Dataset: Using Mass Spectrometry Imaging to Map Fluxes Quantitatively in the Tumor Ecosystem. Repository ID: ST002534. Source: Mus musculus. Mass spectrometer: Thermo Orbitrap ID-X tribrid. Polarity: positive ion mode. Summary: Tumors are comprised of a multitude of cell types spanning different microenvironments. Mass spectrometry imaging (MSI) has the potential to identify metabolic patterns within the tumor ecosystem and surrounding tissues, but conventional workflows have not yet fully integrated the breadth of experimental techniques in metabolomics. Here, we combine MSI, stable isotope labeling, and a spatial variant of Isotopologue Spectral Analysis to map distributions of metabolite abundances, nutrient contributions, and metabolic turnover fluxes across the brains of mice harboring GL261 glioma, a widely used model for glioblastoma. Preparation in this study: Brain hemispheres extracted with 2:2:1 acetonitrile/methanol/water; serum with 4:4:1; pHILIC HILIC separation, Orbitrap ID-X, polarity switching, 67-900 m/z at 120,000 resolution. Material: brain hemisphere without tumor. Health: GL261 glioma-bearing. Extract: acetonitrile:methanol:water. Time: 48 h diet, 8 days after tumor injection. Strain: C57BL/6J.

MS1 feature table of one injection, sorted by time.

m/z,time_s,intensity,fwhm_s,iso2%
112.076,735,2.8e3,70,-
456.909,735,2.6e3,49,-
352.928,737,3.0e4,35,-
236.934,737,7.0e3,33,-
194.082,737,5.8e3,119,-
84.044,737,4.5e3,35,-
102.055,737,3.7e3,20,-
84.081,737,2.8e3,72,-
152.107,737,2.6e3,31,-
213.098,739,4.3e4,128,-
202.228,739,1.4e4,91,-
190.107,739,1.0e4,52,-
121.086,739,1.0e4,19,-
91.054,739,6.3e3,21,-
184.073,739,5.1e3,47,-
159.113,739,3.5e3,23,-
244.190,739,2.7e3,97,-
196.080,739,2.5e3,39,-
115.069,739,2.4e3,31,-
127.050,739,2.2e3,58,-
171.113,741,4.7e4,197,-
178.975,741,1.4e4,39,-
112.050,741,1.1e4,8,-
131.118,741,7.2e3,52,-
157.028,741,7.2e3,10,-
203.139,741,4.3e3,218,-
69.033,741,3.8e3,37,-
147.984,741,2.8e3,98,-
228.123,741,2.4e3,39,-
145.134,743,1.3e4,25,-
139.018,745,7.8e3,21,-
132.102,745,7.8e3,21,-
116.071,745,5.1e3,19,-
393.920,745,4.9e3,81,-
116.002,745,4.8e3,14,-
149.023,745,2.9e3,51,-
194.085,747,4.8e4,134,-
104.071,747,2.9e4,230,-
100.076,747,6.7e3,49,-
213.095,747,6.1e3,16,-
95.060,747,5.4e3,33,-
93.040,747,4.8e3,10,-
125.071,747,4.5e3,49,-
199.180,747,3.9e3,21,-
102.055,747,3.7e3,46,-
74.060,747,3.0e3,43,-
118.065,748,3.2e3,18,-
277.972,748,2.6e3,66,-
400.244,748,2.4e3,48,-
97.991,750,7.2e3,21,-
259.117,750,2.4e3,62,-
154.061,750,2.2e3,56,-
134.012,752,6.2e3,29,-
86.060,752,6.1e3,23,-
89.060,752,6.0e3,35,-
72.081,752,5.8e3,13,-
116.143,752,3.3e3,96,-
116.002,754,1.1e4,17,-
86.096,754,5.5e3,15,-
123.080,754,3.7e3,13,-
180.044,754,3.2e3,37,-
155.034,754,3.1e3,35,-
97.005,754,2.2e3,17,-
87.044,756,1.8e4,87,-
97.991,756,8.4e3,27,-
157.029,758,1.2e4,37,-
177.975,758,1.1e4,19,-
134.012,758,6.3e3,8,-
100.076,758,5.5e3,10,-
141.051,758,5.2e3,27,-
93.045,758,3.6e3,27,-
355.954,758,2.6e3,25,-
317.015,758,2.5e3,29,-
164.067,760,3.5e3,103,-
132.102,762,7.1e3,8,-
236.934,762,4.2e3,21,-
199.180,762,3.9e3,25,-
189.123,762,3.1e3,120,-
273.955,764,7.5e3,226,-
158.154,764,5.4e3,19,-
277.972,764,3.2e3,29,-
130.086,764,2.4e3,8,-
476.853,764,2.3e3,19,-
129.102,764,2.3e3,25,-
83.060,766,5.9e3,15,-
154.086,766,5.3e3,15,-
72.081,766,5.1e3,8,-
91.054,766,4.1e3,42,-
262.144,766,2.4e3,44,-
220.931,768,5.7e3,13,-
123.080,768,4.6e3,21,-
159.061,768,2.3e3,56,-
552.857,770,6.7e3,78,-
238.092,770,2.9e3,33,-
175.039,770,2.7e3,29,-
191.091,772,1.0e4,50,-
276.196,772,5.2e3,48,-
103.075,772,4.6e3,10,-
155.070,772,4.0e3,21,-
239.135,772,3.7e3,58,-
74.060,772,3.7e3,65,-
296.917,772,3.2e3,29,-
111.080,772,2.3e3,76,-
171.113,773,4.2e4,34,-
239.139,773,3.9e4,122,-
276.930,773,2.1e4,224,-
235.966,773,1.2e4,74,-
145.134,773,1.2e4,38,-
121.086,773,9.7e3,57,-
398.875,773,9.5e3,33,-
123.964,773,7.7e3,10,-
139.018,773,7.0e3,15,-
72.081,773,5.2e3,12,-
412.864,773,4.9e3,23,-
574.839,773,4.6e3,25,-
152.071,773,4.5e3,27,-
193.134,773,3.8e3,64,-
195.088,773,3.1e3,19,-
100.024,773,3.1e3,83,-
365.207,773,3.0e3,56,-
277.926,773,2.9e3,19,-
418.870,773,2.9e3,68,-
678.757,773,2.6e3,8,-
193.143,773,2.3e3,29,-
277.977,775,3.9e4,85,-
79.042,775,2.9e4,38,-
572.863,775,2.2e4,29,-
438.855,775,2.0e4,19,-
596.809,775,1.2e4,23,-
177.975,775,1.1e4,15,-
236.950,775,9.7e3,91,-
420.857,775,7.5e3,13,-
173.081,775,6.4e3,33,-
112.051,775,6.3e3,15,-
114.091,775,5.8e3,13,-
213.095,775,5.5e3,31,-
618.791,775,5.4e3,13,-
113.107,775,5.4e3,31,-
116.071,775,5.2e3,17,-
770.809,775,5.1e3,13,-
99.055,775,4.9e3,13,-
123.100,775,4.7e3,8,-
95.060,775,4.7e3,15,-
498.822,775,3.8e3,27,-
794.754,775,3.7e3,13,-
434.846,775,2.9e3,29,-
258.978,775,2.3e3,15,-
396.899,777,6.1e4,19,-
594.845,777,1.7e4,12,-
220.932,777,1.5e4,10,-
259.966,777,1.3e4,97,-
280.902,777,1.2e4,13,-
298.912,777,1.2e4,15,-
460.837,777,8.6e3,10,-
116.002,777,8.2e3,19,-
128.952,777,7.9e3,8,-
478.848,777,5.5e3,10,-
141.051,777,4.6e3,19,-
596.821,777,4.3e3,13,-
792.791,777,4.0e3,8,-
680.765,777,3.9e3,8,-
816.736,777,3.7e3,8,-
658.784,777,3.5e3,12,-
164.067,777,3.0e3,13,-
538.815,777,2.7e3,17,-
383.217,777,2.6e3,60,-
97.065,777,2.2e3,17,-
418.881,779,4.7e4,12,-
440.863,779,3.9e4,10,-
616.827,779,1.4e4,10,-
242.913,779,1.2e4,8,-
638.809,779,1.1e4,8,-
660.791,779,9.9e3,8,-
122.095,779,9.5e3,13,-
320.894,779,8.3e3,12,-
540.823,779,7.8e3,8,-
500.830,779,7.1e3,8,-
302.884,779,6.6e3,10,-
324.866,779,6.5e3,10,-
89.060,779,6.0e3,13,-
342.876,779,5.2e3,8,-
134.012,779,4.5e3,8,-
814.773,779,3.8e3,6,-
280.873,779,3.6e3,10,-
258.891,779,3.2e3,13,-
434.855,779,3.0e3,42,-
462.845,781,3.7e4,8,-
484.827,781,2.6e4,8,-
202.924,781,1.7e4,13,-
130.159,781,1.1e4,27,-
88.112,781,1.0e4,29,-
682.773,781,8.3e3,8,-
568.809,781,7.7e3,8,-
590.791,781,7.2e3,8,-
114.091,781,6.8e3,21,-
88.076,781,6.4e3,37,-
154.086,781,5.0e3,15,-
199.180,781,4.8e3,60,-
241.155,781,4.6e3,126,-
163.133,781,4.5e3,47,-
